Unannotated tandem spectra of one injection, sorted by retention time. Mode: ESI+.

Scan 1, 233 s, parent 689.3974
(195.0361,100%);
(689.3954,51%);
(671.4407,12%);
(116.9685,8%);
(671.4912,7%)

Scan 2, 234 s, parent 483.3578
(483.3570,100%);
(59.0637,29%);
(442.2481,11%);
(363.2533,10%);
(352.2650,8%);
(171.1055,7%);
(466.3745,6%);
(448.3324,6%);
(59.0775,5%);
(97.1047,4%);
(377.3448,3%)

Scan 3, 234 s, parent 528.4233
(528.4279,100%);
(339.2891,68%);
(493.3878,67%);
(229.1419,51%);
(261.0353,11%);
(511.4052,9%);
(155.1134,7%);
(427.0095,6%);
(255.1611,6%);
(487.0269,6%);
(338.2090,5%);
(334.2222,5%);
(67.0582,5%);
(109.1001,5%);
(510.4171,5%);
(493.4201,4%);
(195.0343,4%);
(89.0603,3%);
(339.3101,2%)

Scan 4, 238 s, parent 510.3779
(433.3284,100%);
(510.3844,58%);
(459.3528,23%);
(317.2811,22%);
(433.3484,22%);
(184.0739,17%);
(153.0538,16%);
(195.0340,16%);
(417.3274,14%);
(399.3239,13%);
(417.3496,12%);
(493.3575,11%);
(447.3840,11%);
(337.0209,9%);
(469.3969,8%);
(432.1859,8%);
(450.0156,5%);
(195.1003,5%);
(116.9655,5%);
(95.0854,5%);
(173.0780,3%);
(163.1460,3%)

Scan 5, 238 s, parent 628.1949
(371.0997,100%);
(355.0709,86%);
(628.1888,45%);
(445.1128,26%);
(281.0496,25%);
(266.9986,21%);
(223.0638,21%);
(429.0913,21%);
(341.0169,12%);
(297.0841,11%);
(593.1531,11%);
(611.1663,5%);
(577.1414,3%)

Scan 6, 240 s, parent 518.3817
(518.3868,100%);
(252.0862,36%);
(234.0800,4%);
(151.0374,3%);
(192.0651,2%);
(84.0845,2%)

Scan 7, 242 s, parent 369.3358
(369.3331,100%);
(95.0930,21%);
(147.1207,18%);
(85.0721,16%);
(161.1341,11%);
(324.3163,8%);
(324.3316,8%);
(85.0634,6%);
(57.0722,5%)

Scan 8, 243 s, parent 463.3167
(463.3158,100%);
(445.3905,93%);
(156.0671,30%);
(157.0701,24%);
(446.3824,22%);
(428.3585,19%);
(166.0924,17%);
(445.4172,11%);
(428.3876,8%);
(151.0759,7%);
(156.9908,6%);
(152.0814,6%);
(139.0392,6%);
(445.3575,5%);
(195.0341,4%);
(166.0863,3%)

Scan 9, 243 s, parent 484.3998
(85.0285,100%);
(60.0882,47%);
(424.2750,47%);
(142.0931,36%)

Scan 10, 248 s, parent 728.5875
(728.5815,100%);
(726.1474,9%);
(693.4763,7%);
(711.5479,6%);
(640.3978,4%);
(437.3232,4%);
(710.4190,4%);
(587.4677,4%);
(710.4899,3%);
(277.2106,3%);
(383.2739,3%);
(640.4222,3%);
(677.4978,2%);
(89.0582,2%);
(549.4147,2%);
(407.2376,2%);
(711.5735,2%);
(693.4409,2%);
(651.4564,2%);
(529.4113,2%);
(293.2180,2%);
(431.2792,2%)

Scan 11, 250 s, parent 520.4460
(520.4415,100%);
(502.3639,51%);
(253.0795,19%);
(59.0627,18%);
(254.0735,9%);
(153.0497,8%);
(253.0638,7%);
(138.0677,7%);
(502.3452,7%);
(60.0862,6%);
(59.0735,5%);
(60.0701,5%);
(461.3655,3%);
(195.0405,3%);
(195.0704,2%);
(151.0761,2%)

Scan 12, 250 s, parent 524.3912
(524.3918,100%);
(483.3448,61%);
(184.0725,26%);
(419.3527,20%);
(464.3278,20%);
(479.3741,18%);
(483.3673,15%);
(153.0512,12%);
(307.2346,10%);
(151.0804,3%);
(461.3685,3%)

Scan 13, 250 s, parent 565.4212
(371.0533,100%);
(195.0354,30%);
(329.0068,12%);
(310.9967,5%);
(353.0438,4%);
(116.9680,4%)

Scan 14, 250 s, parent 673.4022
(195.0348,100%);
(673.3996,46%);
(655.4297,16%);
(116.9675,7%);
(479.3797,6%)

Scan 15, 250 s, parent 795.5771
(795.5738,100%);
(777.5610,13%);
(635.3669,11%);
(778.5565,8%);
(777.6004,8%);
(479.3303,7%);
(467.3461,7%);
(695.5234,6%);
(184.0719,2%);
(59.0642,2%)

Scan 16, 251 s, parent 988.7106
(988.7041,100%);
(935.6625,17%);
(643.4538,13%);
(953.6771,10%);
(659.4554,9%);
(829.5456,6%);
(293.2112,5%);
(970.6826,3%);
(545.3841,2%);
(625.4514,2%);
(277.2159,2%);
(952.6834,1%);
(811.5352,1%);
(970.6210,1%);
(917.6395,1%);
(641.4328,1%);
(813.5522,1%);
(970.7548,1%);
(661.4721,1%);
(918.6737,1%);
(837.5885,1%);
(660.4497,1%)

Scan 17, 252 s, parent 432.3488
(432.3486,100%);
(238.0854,57%);
(195.0348,37%);
(237.0830,29%);
(196.0378,23%);
(116.9685,20%);
(117.9705,13%);
(415.2475,8%);
(134.9766,7%);
(415.3611,6%);
(391.2533,6%)

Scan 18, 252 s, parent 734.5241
(716.5049,100%);
(699.4971,77%);
(716.4764,65%);
(698.4969,51%);
(676.4833,51%);
(491.3722,43%);
(674.4541,38%);
(184.0701,29%);
(716.5217,26%);
(674.3644,25%);
(594.3688,24%);
(437.2512,20%);
(545.3823,11%);
(519.3626,11%)

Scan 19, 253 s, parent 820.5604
(802.5863,100%);
(785.5499,32%);
(184.0729,27%);
(635.5187,26%);
(802.5162,24%);
(627.4850,18%);
(617.5108,13%);
(630.3804,13%);
(803.5516,12%);
(507.3284,12%);
(802.4832,9%);
(767.5500,9%);
(761.4644,8%);
(364.2602,8%);
(645.4599,8%);
(629.4796,8%);
(185.0770,8%);
(760.5327,7%);
(697.4976,7%);
(293.2158,6%);
(582.3586,6%);
(523.3287,6%)

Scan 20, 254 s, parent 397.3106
(397.3125,100%);
(245.1556,40%);
(151.1469,26%);
(341.2456,25%);
(339.2925,20%);
(339.2743,16%);
(315.2355,9%);
(285.1919,9%);
(109.1036,8%);
(137.1346,6%);
(149.0185,6%);
(327.2302,6%);
(327.2455,6%);
(283.2025,5%);
(149.1586,5%);
(259.1682,5%);
(233.2257,5%);
(57.0729,5%);
(215.1043,5%);
(271.1714,4%);
(175.1468,4%);
(161.0920,4%)

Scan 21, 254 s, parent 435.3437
(435.3446,100%);
(353.2623,64%);
(417.3682,63%);
(352.1735,55%);
(195.0343,51%);
(314.9839,32%);
(116.9696,30%);
(417.3317,27%);
(352.2569,18%);
(153.0514,16%);
(137.1321,11%);
(417.3893,7%);
(373.3492,6%);
(353.2875,6%);
(123.1151,5%)

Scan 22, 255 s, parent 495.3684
(477.3655,100%);
(374.9449,100%);
(301.0797,99%);
(217.0114,67%);
(173.1336,60%);
(145.1146,41%);
(59.0682,35%);
(217.0710,34%);
(121.0999,13%)

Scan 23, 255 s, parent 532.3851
(532.3821,100%);
(370.3190,25%);
(352.2621,20%);
(289.2836,11%);
(135.1201,10%);
(515.3606,10%);
(325.3078,8%);
(163.1494,5%)

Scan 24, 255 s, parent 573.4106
(573.4106,100%);
(195.0350,79%);
(59.0640,19%);
(513.3132,15%);
(59.0707,9%);
(411.0274,7%);
(116.9650,3%)

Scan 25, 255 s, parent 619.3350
(619.3421,100%);
(195.0353,17%);
(407.2871,9%);
(601.3314,9%);
(351.2317,8%);
(184.0744,3%);
(407.3145,2%);
(369.2380,2%);
(116.9663,2%);
(245.1528,2%);
(335.2220,1%)

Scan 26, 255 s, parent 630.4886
(630.4840,100%);
(613.4557,17%);
(561.4445,9%);
(612.4831,7%);
(579.4614,7%);
(467.3664,6%);
(285.2431,5%);
(613.3998,5%);
(595.4465,5%);
(383.3129,4%);
(293.2112,3%);
(351.2595,2%)

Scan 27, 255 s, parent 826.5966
(826.5881,100%);
(808.5792,10%);
(184.0744,5%);
(791.5735,5%);
(808.4970,4%);
(553.3312,3%);
(535.3115,3%);
(739.5798,3%);
(587.4635,2%);
(809.5829,2%);
(790.5102,2%);
(766.5265,2%);
(213.1649,1%);
(823.9690,1%);
(203.1444,1%);
(809.5528,1%);
(738.4716,1%);
(808.5349,1%)

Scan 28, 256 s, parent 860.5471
(824.5319,100%);
(842.6246,58%);
(842.5509,22%);
(697.4619,13%);
(666.5344,13%);
(629.4698,12%);
(184.0686,10%);
(857.8474,7%);
(825.5753,7%);
(772.4588,7%)

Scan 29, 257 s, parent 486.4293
(486.4336,100%);
(445.3043,15%);
(468.3414,10%);
(427.0137,5%)

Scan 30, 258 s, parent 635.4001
(195.0364,100%);
(635.4011,49%);
(575.2933,28%);
(116.9685,8%);
(479.3217,6%);
(547.3578,5%);
(379.2159,4%);
(505.3591,4%);
(441.3082,4%);
(449.0046,3%)

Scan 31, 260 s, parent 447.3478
(447.3482,100%);
(195.0334,76%);
(253.0895,25%);
(429.3443,23%);
(419.3637,23%);
(389.0641,22%);
(307.2201,20%);
(429.3721,18%);
(116.9686,15%);
(59.0632,15%);
(135.0809,13%);
(125.1314,13%);
(195.0503,12%);
(181.0853,8%);
(139.0409,7%);
(81.0741,5%);
(253.1180,5%);
(123.1202,3%);
(123.1358,3%)

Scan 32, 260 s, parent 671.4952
(671.4974,100%);
(389.2339,11%);
(255.2106,7%);
(173.1320,4%);
(371.2227,4%);
(653.4520,4%);
(187.1131,4%);
(669.3432,4%);
(269.1949,3%);
(335.2150,2%);
(653.4157,2%);
(654.3286,2%);
(371.2380,2%);
(173.1493,1%);
(611.1815,1%);
(335.2408,1%);
(187.1238,1%);
(238.9836,1%);
(389.2603,1%);
(211.1453,1%)

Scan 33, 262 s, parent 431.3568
(237.0825,100%);
(195.0360,64%);
(431.3538,32%);
(116.9683,24%);
(167.0710,5%);
(134.9748,5%);
(413.3614,4%)

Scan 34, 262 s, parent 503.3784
(425.3459,100%);
(443.2982,91%);
(462.2448,52%);
(443.3413,26%);
(195.0359,23%);
(203.1191,17%);
(383.2821,16%);
(485.3419,9%);
(59.0631,6%)

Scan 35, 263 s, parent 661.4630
(661.4624,100%);
(195.0365,10%);
(467.3644,8%);
(573.3665,7%);
(535.3567,4%);
(643.4608,4%);
(468.3713,3%);
(370.2412,3%);
(333.2166,3%);
(531.3611,2%);
(267.1206,2%);
(421.3680,2%);
(643.5191,2%);
(601.3015,2%);
(533.3839,2%)

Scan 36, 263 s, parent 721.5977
(721.6039,100%);
(703.4980,11%);
(485.3497,9%);
(377.2744,8%);
(661.4902,8%);
(551.4376,7%);
(59.0671,7%);
(704.4843,3%);
(59.0620,2%)

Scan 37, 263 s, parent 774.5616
(774.5525,100%);
(756.5525,37%);
(184.0723,14%);
(633.4988,4%);
(636.4216,3%);
(533.4178,3%);
(615.4925,2%);
(614.3918,2%);
(495.4128,1%);
(125.0044,1%)

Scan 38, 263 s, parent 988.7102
(988.7074,100%);
(935.6573,14%);
(643.4553,13%);
(953.6682,12%);
(659.4489,9%);
(293.2107,5%);
(829.5351,4%);
(625.4517,3%);
(837.5840,2%);
(835.5809,2%);
(917.6333,2%);
(917.6575,2%);
(853.5827,2%);
(661.4625,2%);
(985.6302,2%);
(660.4509,2%);
(813.5604,2%);
(521.3518,2%);
(811.5373,2%);
(545.3807,1%);
(713.4727,1%);
(970.7144,1%)

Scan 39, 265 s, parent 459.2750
(459.2728,100%);
(377.2681,50%);
(395.2806,21%);
(377.2824,12%);
(195.0361,12%);
(123.1153,2%)

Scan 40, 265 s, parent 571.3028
(571.3018,100%);
(232.9780,20%);
(511.2510,11%);
(511.2143,8%);
(498.1631,5%);
(377.0640,5%)

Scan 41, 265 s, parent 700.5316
(700.5313,100%);
(399.2365,36%);
(665.4960,31%);
(495.4087,28%);
(449.3306,13%);
(602.5398,11%);
(341.1887,8%);
(313.2664,8%);
(682.5410,8%);
(511.3945,7%);
(493.3827,7%);
(381.2308,6%);
(341.3099,6%);
(184.0759,4%);
(531.3978,3%)

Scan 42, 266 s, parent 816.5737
(816.5747,100%);
(184.0731,14%);
(798.5610,13%);
(782.5663,6%);
(392.2938,1%);
(675.5202,1%);
(698.4696,1%);
(728.4786,1%);
(799.5599,1%);
(813.9977,1%)

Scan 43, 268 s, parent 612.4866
(577.4474,100%);
(293.2118,61%);
(285.2404,42%);
(367.2555,32%);
(437.3282,19%);
(612.4777,15%);
(477.3669,12%);
(283.2317,9%);
(595.4497,9%);
(477.3530,8%);
(357.0717,7%)

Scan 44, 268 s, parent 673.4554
(673.4506,100%);
(184.0725,19%);
(391.2483,13%);
(173.1282,6%);
(373.2356,5%);
(390.2287,5%);
(255.2134,4%);
(195.0331,4%);
(655.4294,4%);
(189.1242,2%);
(375.2451,2%);
(655.4747,2%);
(271.2036,2%);
(211.1474,2%);
(313.3011,2%);
(155.0841,1%);
(253.1941,1%);
(185.1328,1%);
(389.2345,1%);
(373.2511,1%);
(195.0490,1%)

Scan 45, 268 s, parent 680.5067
(680.5099,100%);
(491.3728,52%);
(383.2480,37%);
(338.3422,28%);
(321.3177,9%);
(645.4797,8%);
(662.4615,7%);
(149.1327,6%);
(663.4939,6%);
(303.3071,5%);
(565.5472,4%);
(383.9537,3%);
(662.5068,3%);
(620.4156,3%);
(508.3791,3%);
(491.3336,3%);
(486.3536,3%);
(472.3288,2%);
(217.0231,2%);
(195.0360,2%);
(342.9782,2%);
(155.1059,2%)

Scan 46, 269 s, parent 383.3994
(383.4041,100%);
(327.2622,19%);
(81.0753,10%);
(59.0551,6%);
(109.1029,3%)

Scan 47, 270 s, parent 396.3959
(59.0639,100%);
(396.3956,23%);
(149.0227,21%);
(338.3420,10%);
(201.0481,8%);
(379.2199,5%);
(202.0463,4%);
(321.3067,3%)

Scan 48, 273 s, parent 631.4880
(631.4916,100%);
(613.4828,31%);
(519.2009,11%);
(571.3175,10%);
(195.0366,8%);
(337.2762,5%);
(351.2550,4%);
(517.3883,4%);
(515.4109,4%);
(575.2616,3%);
(504.1738,2%);
(277.2164,2%);
(163.1119,2%);
(629.4753,2%);
(433.3343,2%);
(232.9820,2%);
(241.1935,1%);
(227.1305,1%);
(629.3925,1%);
(613.4295,1%);
(571.3765,1%);
(533.4143,1%)

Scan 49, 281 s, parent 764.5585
(764.5540,100%);
(579.5354,14%);
(729.5316,10%);
(704.3046,10%);
(747.5391,9%);
(449.2845,8%);
(621.3066,5%);
(277.2119,4%);
(144.1040,4%);
(143.1179,4%);
(746.5162,4%);
(613.4835,4%);
(704.4791,4%);
(605.4140,3%);
(644.2873,3%);
(746.5033,3%);
(515.4081,3%);
(746.5527,3%);
(549.4062,3%);
(546.3715,3%);
(623.5331,3%);
(723.2858,3%)

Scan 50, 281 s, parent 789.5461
(789.5483,100%);
(621.3069,12%);
(771.5839,9%);
(337.2747,8%);
(771.5420,6%);
(604.5385,6%);
(787.0245,4%);
(630.5122,4%);
(338.2741,3%);
(772.5422,3%);
(571.4039,3%);
(184.0754,3%);
(571.3881,2%);
(729.4967,2%);
(338.2905,2%);
(772.5690,2%);
(771.4973,2%);
(753.4891,2%);
(701.4123,2%);
(621.3475,2%);
(169.0946,2%);
(753.5259,2%)

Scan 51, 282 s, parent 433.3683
(433.3649,100%);
(155.0692,80%);
(415.3636,40%);
(195.0337,27%);
(391.3598,14%);
(125.0616,8%);
(377.0936,7%);
(321.0296,6%);
(155.0913,4%)

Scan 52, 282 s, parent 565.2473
(565.2472,100%);
(509.1848,62%);
(371.0531,32%);
(453.1226,18%);
(223.0515,18%);
(279.1153,12%);
(335.1766,9%);
(195.0356,9%);
(271.2050,6%);
(329.0071,5%);
(397.0617,4%);
(215.1421,3%);
(297.1237,2%)

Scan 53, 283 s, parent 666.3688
(621.3094,100%);
(666.3676,99%);
(509.1840,12%);
(565.2463,8%);
(453.1213,3%)

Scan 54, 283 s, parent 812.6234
(812.6115,100%);
(337.2734,44%);
(361.2727,34%);
(777.5864,23%);
(795.5185,16%);
(661.5018,14%);
(521.3458,13%);
(653.4618,13%);
(759.5746,11%);
(589.4852,10%);
(483.3682,8%);
(397.2212,7%);
(777.5032,6%);
(405.2636,6%);
(627.5337,6%);
(794.5428,5%);
(277.2154,4%);
(184.0721,4%);
(227.1281,4%);
(623.5096,2%);
(503.3400,2%);
(794.5743,2%)

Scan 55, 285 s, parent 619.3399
(109.0633,100%)

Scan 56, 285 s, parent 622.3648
(510.1892,100%);
(566.2513,75%);
(509.1850,39%);
(454.1262,29%);
(223.0526,20%);
(453.1232,18%);
(336.1808,17%);
(279.1150,16%);
(280.1180,13%);
(335.1770,12%);
(565.2476,12%);
(272.2092,12%);
(224.0553,10%);
(271.2055,9%);
(434.1583,8%);
(433.1553,6%);
(398.0642,5%);
(620.3450,5%);
(215.1432,5%);
(397.0601,5%);
(216.1473,4%)

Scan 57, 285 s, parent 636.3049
(622.3130,100%);
(510.1909,88%);
(454.1299,80%);
(618.0007,63%);
(453.1205,49%);
(441.9904,48%);
(397.0544,46%);
(279.1165,45%);
(224.0553,44%);
(223.0532,41%);
(398.0671,36%);
(433.1660,32%);
(434.1561,31%);
(280.1177,31%);
(271.2070,25%);
(272.2059,24%);
(509.1751,21%);
(147.1173,21%);
(509.1911,16%);
(245.0036,15%);
(241.0656,15%);
(205.0399,14%)

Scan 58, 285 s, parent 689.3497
(689.3463,100%);
(621.3125,19%);
(69.0477,15%);
(671.4632,10%);
(629.3156,4%);
(545.3828,4%)

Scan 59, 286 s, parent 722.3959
(621.3079,100%);
(565.2493,13%);
(509.1953,8%);
(102.0926,6%);
(364.2614,5%);
(102.1297,5%);
(453.1286,4%);
(528.3239,3%)

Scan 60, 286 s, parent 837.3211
(837.3208,100%);
(643.2910,91%);
(217.0182,22%)

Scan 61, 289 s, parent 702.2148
(702.2204,100%);
(371.1022,67%);
(355.0692,65%);
(445.1190,55%);
(341.0192,29%);
(281.0506,25%);
(429.0866,24%);
(667.1731,15%);
(315.0985,12%);
(266.9967,10%);
(207.0337,9%);
(184.0725,7%);
(223.0650,7%);
(359.0308,6%);
(184.0796,5%);
(519.1259,5%);
(429.1118,3%);
(667.2142,3%);
(503.1160,3%);
(415.0342,2%)

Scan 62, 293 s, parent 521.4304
(521.4261,100%);
(59.0630,27%);
(503.3401,16%);
(195.0374,13%);
(135.0925,8%);
(133.0818,8%)

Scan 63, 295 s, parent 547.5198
(547.5167,100%);
(210.1858,49%);
(227.2102,19%);
(530.4905,11%);
(465.3666,2%);
(209.2066,2%)

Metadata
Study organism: Homo sapiens/Rattus norvegicus
Method: QTOF positive mode
Title: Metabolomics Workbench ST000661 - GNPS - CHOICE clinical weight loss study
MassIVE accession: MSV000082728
